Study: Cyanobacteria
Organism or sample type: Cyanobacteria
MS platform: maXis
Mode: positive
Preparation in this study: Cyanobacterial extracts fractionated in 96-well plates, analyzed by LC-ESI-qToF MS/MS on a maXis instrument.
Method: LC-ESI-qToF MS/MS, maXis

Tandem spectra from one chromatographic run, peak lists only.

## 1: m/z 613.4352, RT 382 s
137.089:7 178.128:9 213.082:8 239.102:7 243.086:7 246.102:9 257.123:7 263.120:8 277.216:7 279.192:19 280.196:7 294.210:9 301.173:100 301.254:7 302.177:40 302.212:7 320.173:9 351.191:8 357.197:26 358.170:7 358.202:12 363.133:7 389.171:9 391.172:7 430.313:7 451.196:8 516.227:9 583.343:7

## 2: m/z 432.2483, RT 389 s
111.948:68 149.025:76 149.072:61 177.023:59 179.974:59 219.095:64 220.109:59 233.115:73 255.213:100 317.207:71 321.225:80 335.226:56 336.215:78 385.165:59 408.138:63 430.277:73

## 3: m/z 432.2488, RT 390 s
157.029:53 160.122:53 189.093:46 191.064:95 197.010:46 203.102:48 213.149:48 219.177:52 226.949:69 233.114:47 239.010:51 263.091:51 263.128:48 273.138:47 273.178:60 279.095:47 297.308:60 317.205:48 321.232:100 341.689:47 351.150:54 371.272:51 381.229:47 381.913:63 387.464:52 396.290:47 405.652:46 422.316:46

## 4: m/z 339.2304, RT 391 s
91.057:26 124.046:60 131.083:24 137.057:24 137.082:24 138.098:23 145.094:22 156.045:23 165.048:62 166.061:25 179.069:24 179.140:31 180.068:23 220.053:22 221.150:97 224.138:30 239.167:38 263.130:29 291.193:100 292.185:35 295.159:30 298.154:24 300.336:22 313.159:36 321.198:46 322.204:27 323.136:24 337.236:95

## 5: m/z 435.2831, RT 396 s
153.071:26 158.104:26 169.046:39 222.155:29 228.145:27 261.245:35 263.117:26 265.165:26 276.229:38 297.216:26 303.137:29 321.246:28 339.212:18 355.077:29 373.224:31 389.159:31 394.138:38 399.192:28 425.139:28 432.224:100 433.230:66

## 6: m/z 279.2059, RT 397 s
111.080:29 123.134:29 131.081:63 135.120:28 141.060:29 145.105:30 159.114:37 163.153:43 164.111:29 173.131:42 176.057:36 179.142:33 186.850:30 187.154:38 189.066:30 203.139:31 223.176:28 235.133:31 235.161:41 236.959:31 245.224:49 251.222:33 254.072:30 261.219:100 263.234:98 266.862:32 277.176:69 277.216:87

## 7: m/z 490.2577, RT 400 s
170.103:75 177.137:71 194.977:60 217.070:60 231.113:59 260.117:59 273.086:79 291.201:59 301.172:60 313.266:57 336.255:62 359.019:81 389.156:57 412.731:57 419.173:76 420.176:62 424.196:79 441.220:57 442.032:100 442.195:62 447.118:68 447.175:65 458.191:62 462.197:83 464.184:70 466.210:60 487.313:65 487.361:60

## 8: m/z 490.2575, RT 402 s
116.991:78 123.116:100 161.010:77 163.034:80 189.110:70 216.923:77 226.948:77 239.017:75 281.063:95 283.210:72 306.867:82 323.136:87 365.177:78 370.207:72 381.288:77 399.141:70 419.226:83 422.042:73 435.212:70 437.686:77 443.187:70 447.173:73 448.225:77 452.051:67 463.065:68 465.217:80 471.084:67 488.434:77

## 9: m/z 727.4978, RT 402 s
133.982:69 230.107:71 241.101:77 241.138:76 249.153:56 270.952:63 275.159:69 287.146:68 352.184:69 371.161:56 375.196:53 383.202:56 390.248:74 393.198:65 395.194:68 400.350:73 411.862:61 415.201:66 429.187:66 521.305:73 558.407:56 658.922:58 660.368:63 724.206:100 725.427:74

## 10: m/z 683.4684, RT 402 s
147.097:62 226.953:58 229.072:80 279.930:62 299.113:65 325.218:55 327.167:55 343.236:68 349.295:68 371.156:100 386.161:65 429.257:54 448.832:60 469.193:80 475.274:60 502.799:68 513.364:81 519.207:62 539.780:57 570.299:55 582.267:57 597.323:48 598.336:89 599.038:62 599.311:68 615.143:62 626.295:54 681.362:49

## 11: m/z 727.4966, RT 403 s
132.981:87 140.957:75 199.100:82 226.955:90 257.236:63 274.103:78 276.921:63 299.158:63 319.241:72 321.236:63 352.692:72 374.143:77 407.117:65 469.240:65 485.228:67 532.314:67 551.243:75 575.100:73 591.608:95 606.956:65 623.881:77 626.743:100 641.902:68 651.859:80 662.057:73 700.619:82 723.397:80 723.515:68

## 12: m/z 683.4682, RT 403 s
108.957:66 137.098:55 165.086:53 184.137:56 188.063:68 211.065:65 217.066:70 226.941:55 301.144:55 305.171:53 355.674:63 362.266:53 419.213:100 433.697:49 492.246:49 520.206:53 542.799:55 548.317:52 549.828:51 563.271:51 569.990:66 595.171:56 597.135:49 597.329:59 625.105:58 680.348:52 681.360:72 681.797:65
